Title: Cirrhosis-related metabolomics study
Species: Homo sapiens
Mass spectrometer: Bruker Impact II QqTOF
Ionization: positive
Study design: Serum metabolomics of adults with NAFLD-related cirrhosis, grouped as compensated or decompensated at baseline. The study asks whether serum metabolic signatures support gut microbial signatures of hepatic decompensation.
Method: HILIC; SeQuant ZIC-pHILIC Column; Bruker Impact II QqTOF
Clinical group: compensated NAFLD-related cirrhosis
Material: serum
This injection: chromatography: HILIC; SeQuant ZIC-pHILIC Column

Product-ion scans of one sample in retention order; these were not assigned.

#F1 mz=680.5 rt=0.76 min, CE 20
607.4 [155]
608.4 [123]
663.5 [1000]
664.5 [442]
665.5 [147]

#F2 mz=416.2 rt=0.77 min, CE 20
119.1 [1000]

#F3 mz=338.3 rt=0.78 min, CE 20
90.1 [584]
338.3 [1000]

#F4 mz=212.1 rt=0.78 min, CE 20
212.1 [1000]

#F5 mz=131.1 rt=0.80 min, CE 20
86.1 [1000]

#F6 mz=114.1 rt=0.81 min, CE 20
70.1 [751]
114.1 [1000]

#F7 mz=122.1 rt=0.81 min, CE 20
122.1 [1000]

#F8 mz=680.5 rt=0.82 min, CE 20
607.4 [227]
608.4 [119]
663.5 [1000]
664.5 [521]
665.5 [138]

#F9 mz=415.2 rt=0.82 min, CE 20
119.1 [1000]

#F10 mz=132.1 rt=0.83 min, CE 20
86.1 [1000]

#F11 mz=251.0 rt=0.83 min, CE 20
197.0 [673]
224.0 [944]
242.0 [1000]
251.0 [536]

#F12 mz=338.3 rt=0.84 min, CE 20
90.1 [457]
338.3 [1000]

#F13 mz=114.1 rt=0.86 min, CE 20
70.1 [1000]
114.1 [734]

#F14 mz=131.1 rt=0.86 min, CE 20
86.1 [1000]

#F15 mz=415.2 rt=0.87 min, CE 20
119.1 [1000]

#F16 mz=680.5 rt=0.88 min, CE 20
607.4 [184]
663.5 [1000]
664.5 [538]
665.5 [99]

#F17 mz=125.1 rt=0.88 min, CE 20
84.0 [950]
125.1 [1000]

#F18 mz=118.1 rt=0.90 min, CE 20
72.1 [1000]

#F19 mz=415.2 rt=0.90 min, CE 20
119.1 [1000]
135.1 [363]

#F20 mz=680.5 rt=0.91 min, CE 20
607.4 [238]
663.5 [1000]
664.5 [442]
665.5 [108]

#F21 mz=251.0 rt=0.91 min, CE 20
197.0 [694]
224.0 [1000]
242.0 [661]
251.0 [407]

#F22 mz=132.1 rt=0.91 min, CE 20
86.1 [1000]

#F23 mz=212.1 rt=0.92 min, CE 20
212.1 [1000]

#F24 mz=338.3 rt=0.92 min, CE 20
90.1 [1000]
338.3 [905]

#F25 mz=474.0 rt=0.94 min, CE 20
474.0 [1000]

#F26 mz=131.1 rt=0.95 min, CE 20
86.1 [1000]
131.1 [292]

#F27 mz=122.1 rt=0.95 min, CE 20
122.1 [1000]

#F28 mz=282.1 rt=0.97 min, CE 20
73.0 [884]
282.1 [1000]

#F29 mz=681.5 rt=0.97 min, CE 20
607.4 [246]
608.4 [99]
663.5 [1000]
664.5 [592]
665.5 [112]

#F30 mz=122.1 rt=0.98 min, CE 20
122.1 [1000]

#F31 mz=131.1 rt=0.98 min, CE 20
86.1 [1000]

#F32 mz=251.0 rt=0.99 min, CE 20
197.0 [478]
224.0 [1000]
242.0 [819]
251.0 [644]

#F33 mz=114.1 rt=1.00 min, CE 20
70.1 [1000]
114.1 [995]

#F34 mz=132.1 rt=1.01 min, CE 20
86.1 [1000]

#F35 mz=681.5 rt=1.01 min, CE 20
607.4 [226]
663.5 [1000]
664.5 [569]
665.5 [116]

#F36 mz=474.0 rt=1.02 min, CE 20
474.0 [1000]

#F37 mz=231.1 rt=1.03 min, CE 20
89.0 [1000]
185.1 [623]

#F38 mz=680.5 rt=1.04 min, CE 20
607.4 [245]
608.4 [100]
663.5 [1000]
664.5 [511]
665.5 [164]

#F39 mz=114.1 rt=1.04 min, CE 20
70.1 [572]
114.1 [1000]

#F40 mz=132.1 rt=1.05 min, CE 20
86.1 [1000]
